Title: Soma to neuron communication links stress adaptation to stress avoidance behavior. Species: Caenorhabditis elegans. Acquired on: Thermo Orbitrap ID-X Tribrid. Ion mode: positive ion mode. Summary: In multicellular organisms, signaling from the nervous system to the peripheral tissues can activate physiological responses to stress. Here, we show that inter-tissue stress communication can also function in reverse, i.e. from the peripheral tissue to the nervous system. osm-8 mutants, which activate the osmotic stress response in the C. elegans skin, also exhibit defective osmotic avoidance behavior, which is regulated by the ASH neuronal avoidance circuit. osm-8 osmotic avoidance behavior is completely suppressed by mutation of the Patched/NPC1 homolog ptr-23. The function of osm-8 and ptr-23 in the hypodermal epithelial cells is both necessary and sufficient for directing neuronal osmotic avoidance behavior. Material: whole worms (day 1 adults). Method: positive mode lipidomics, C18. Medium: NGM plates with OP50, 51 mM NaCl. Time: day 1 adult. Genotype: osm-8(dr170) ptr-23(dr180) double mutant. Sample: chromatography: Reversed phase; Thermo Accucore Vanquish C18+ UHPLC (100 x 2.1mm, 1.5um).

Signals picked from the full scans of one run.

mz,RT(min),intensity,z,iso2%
298.0967,0.64,1.7e6,1,-
283.1751,0.64,1.3e6,-,-
308.1339,0.64,1.1e6,-,-
574.2857,0.64,9.4e5,-,-
400.1584,0.64,7.8e5,-,-
291.1074,0.64,7.4e5,-,-
300.2016,0.64,6.8e5,-,-
344.2278,0.64,6.7e5,-,-
284.1606,0.64,5.7e5,-,-
388.2540,0.64,5.3e5,-,-
432.2802,0.64,4.4e5,-,-
327.2012,0.64,4.1e5,-,-
304.1866,0.64,3.9e5,-,-
476.3067,0.64,3.5e5,-,-
446.2382,0.64,3.0e5,-,-
490.2645,0.64,2.6e5,-,-
520.3325,0.64,2.2e5,-,-
265.1431,0.64,2.0e5,-,-
314.0924,0.64,1.6e5,-,-
416.2275,0.67,1.5e6,1,-
302.1961,0.67,1.1e6,1,-
257.1971,0.67,2.9e5,-,-
504.2802,0.67,2.8e5,-,-
295.2128,0.67,1.6e5,-,-
377.1456,0.67,1.5e5,-,-
616.3842,0.70,1.8e6,-,-
267.2430,0.70,1.4e6,-,-
305.1569,0.70,1.1e6,-,-
356.2696,0.70,9.2e5,-,-
477.3799,0.70,8.3e5,-,-
257.2223,0.70,6.4e5,-,-
255.2430,0.70,6.3e5,-,-
262.2375,0.70,5.4e5,-,-
253.2273,0.70,5.3e5,-,-
501.2956,0.70,4.9e5,-,-
350.1809,0.70,4.7e5,-,-
269.2223,0.70,4.5e5,-,-
349.1833,0.70,3.7e5,-,-
266.2324,0.70,3.2e5,-,-
557.3219,0.70,3.0e5,-,-
254.2226,0.70,2.1e5,-,-
532.3473,0.70,2.1e5,-,-
253.1909,0.70,2.0e5,-,-
518.3112,0.72,1.5e6,1,-
514.3161,0.72,1.4e6,1,-
541.3271,0.72,8.2e5,-,-
513.2957,0.72,8.0e5,-,-
261.1307,0.72,6.7e5,-,-
321.1309,0.72,6.5e5,-,-
271.2379,0.72,6.0e5,-,-
305.2011,0.72,5.0e5,-,-
365.1571,0.72,4.3e5,-,-
314.1962,0.72,4.2e5,-,-
453.2093,0.72,4.0e5,-,-
258.1698,0.72,3.7e5,-,-
554.2722,0.72,2.6e5,-,-
293.1731,0.72,2.1e5,-,-
252.1317,0.75,1.4e6,-,-
280.1630,0.75,1.4e6,-,-
270.2039,0.75,1.3e6,-,-
268.1055,0.75,6.4e5,-,-
255.2066,0.75,4.9e5,-,-
382.2200,0.75,3.7e5,-,-
519.1964,0.75,3.4e5,-,-
482.2360,0.75,3.4e5,-,-
340.7457,0.75,2.2e5,-,-
401.1590,0.75,1.8e5,-,-
585.3744,0.77,1.8e6,1,-
313.0893,0.77,1.3e6,-,-
272.2582,0.77,1.1e6,-,-
272.1961,0.77,7.8e5,-,-
258.2426,0.77,5.3e5,-,-
285.2536,0.77,4.0e5,-,-
295.2378,0.77,3.5e5,-,-
398.2407,0.77,2.8e5,-,-
283.2379,0.77,2.2e5,-,-
313.1159,0.77,2.1e5,-,-
372.3107,0.77,1.9e5,-,-
314.2326,0.80,1.6e6,-,-
361.2413,0.80,1.3e6,1,-
529.3846,0.80,1.2e6,1,-
278.1855,0.80,1.0e6,2,-
724.5106,0.80,9.0e5,1,-
270.2426,0.80,8.6e5,-,-
284.1855,0.80,8.5e5,-,-
308.1340,0.80,7.1e5,-,-
300.2168,0.80,6.3e5,-,-
256.2270,0.80,5.7e5,-,-
386.2900,0.80,5.7e5,-,-
602.3688,0.80,5.5e5,-,-
298.2012,0.80,5.4e5,-,-
267.1564,0.80,5.0e5,-,-
284.2583,0.80,4.5e5,-,-
274.2375,0.80,3.9e5,-,-
427.1861,0.80,3.6e5,-,-
260.1856,0.80,3.5e5,-,-
315.2040,0.80,3.2e5,-,-
259.2016,0.80,2.9e5,-,-
309.1677,0.80,2.8e5,-,-
455.3479,0.80,2.8e5,-,-
299.2328,0.80,2.5e5,-,-
285.2171,0.80,2.4e5,-,-
252.2320,0.80,2.3e5,-,-
630.3749,0.80,2.2e5,-,-
269.2586,0.80,2.1e5,-,-
297.2536,0.80,2.0e5,-,-
314.2688,0.80,2.0e5,-,-
281.2222,0.80,1.9e5,-,-
265.2274,0.80,1.5e5,-,-
594.3061,0.82,1.8e6,-,-
629.4007,0.82,1.7e6,1,-
393.2496,0.82,1.5e6,-,-
260.2219,0.82,1.2e6,-,-
362.2536,0.82,1.1e6,-,-
258.2062,0.82,9.5e5,-,-
273.1670,0.82,9.4e5,-,-
322.2118,0.82,6.3e5,-,-
326.3053,0.82,6.3e5,-,-
372.2744,0.82,4.5e5,-,-
288.2169,0.82,3.3e5,-,-
274.2011,0.82,3.1e5,-,-
282.0971,0.82,2.8e5,-,-
342.2273,0.82,2.7e5,-,-
290.2324,0.82,2.7e5,-,-
289.1410,0.82,2.5e5,-,-
330.1910,0.82,2.3e5,-,-
386.2536,0.82,2.0e5,-,-
344.2067,0.82,2.0e5,-,-
268.1905,0.82,1.8e5,-,-
281.2586,0.82,1.7e5,-,-
467.3478,0.82,1.6e5,-,-
643.4162,0.85,1.4e6,1,-
661.3482,0.85,8.3e5,-,-
406.7852,0.85,5.6e5,2,-
297.1418,0.85,5.5e5,-,-
610.3808,0.85,5.3e5,-,-
255.1591,0.85,4.4e5,-,-
268.2634,0.85,4.0e5,-,-
266.2114,0.85,2.9e5,-,-
252.1957,0.85,2.2e5,-,-
347.2481,0.87,1.4e6,-,-
743.4322,0.87,1.1e6,1,-
456.7929,0.87,6.9e5,-,-
256.1906,0.87,4.2e5,-,-
302.2324,0.87,4.1e5,-,-
256.2087,0.87,4.0e5,-,-
812.5624,0.87,3.8e5,1,-
289.2485,0.87,3.4e5,-,-
265.1797,0.87,3.0e5,-,-
372.2195,0.87,3.0e5,2,-
270.2790,0.87,2.7e5,-,-
379.2156,0.87,2.0e5,-,-
444.3316,0.87,1.9e5,-,-
356.2431,0.87,1.8e5,-,-
370.2587,0.87,1.7e5,-,-
466.2647,0.87,1.6e5,-,-
253.1797,0.90,8.1e5,-,-
328.2481,0.90,7.8e5,-,-
313.2637,0.90,5.2e5,-,-
306.2062,0.90,4.8e5,-,-
316.2479,0.90,4.4e5,-,-
290.2114,0.90,4.2e5,-,-
286.2376,0.90,4.0e5,-,-
271.1903,0.90,3.9e5,-,-
290.1960,0.90,3.8e5,-,-
293.2110,0.90,3.5e5,-,-
264.1957,0.90,3.2e5,-,-
358.2950,0.90,3.0e5,-,-
257.1747,0.90,2.7e5,-,-
370.2950,0.90,2.5e5,-,-
323.2214,0.90,2.5e5,-,-
311.1850,0.90,2.4e5,-,-
585.2672,0.90,2.0e5,-,-
256.8504,0.90,2.0e5,3,-
441.7878,0.90,1.9e5,-,-
332.2431,0.90,1.9e5,-,-
282.2062,0.90,1.8e5,-,-
276.1804,0.90,1.6e5,-,-
269.2474,0.90,1.6e5,-,-
550.3135,0.90,1.5e5,-,-
972.5076,0.90,1.5e5,-,-
511.4104,0.92,1.4e6,1,-
272.2219,0.92,7.2e5,-,-
250.1800,0.92,5.5e5,-,-
279.1956,0.92,3.9e5,-,-
328.2117,0.92,3.6e5,-,-
318.2638,0.92,2.8e5,-,-
313.2009,0.92,2.8e5,-,-
256.1986,0.92,2.6e5,-,-
298.2375,0.92,2.4e5,-,-
284.2219,0.92,2.1e5,-,-
339.2163,0.92,2.1e5,-,-
388.2330,0.92,2.0e5,-,-
452.2489,0.92,1.9e5,-,-
302.2690,0.92,1.9e5,-,-
262.1800,0.92,1.7e5,-,-
500.3778,0.92,1.7e5,-,-
988.5023,0.92,1.5e5,-,-
316.2383,0.95,1.1e6,1,-
515.3953,0.95,9.0e5,-,-
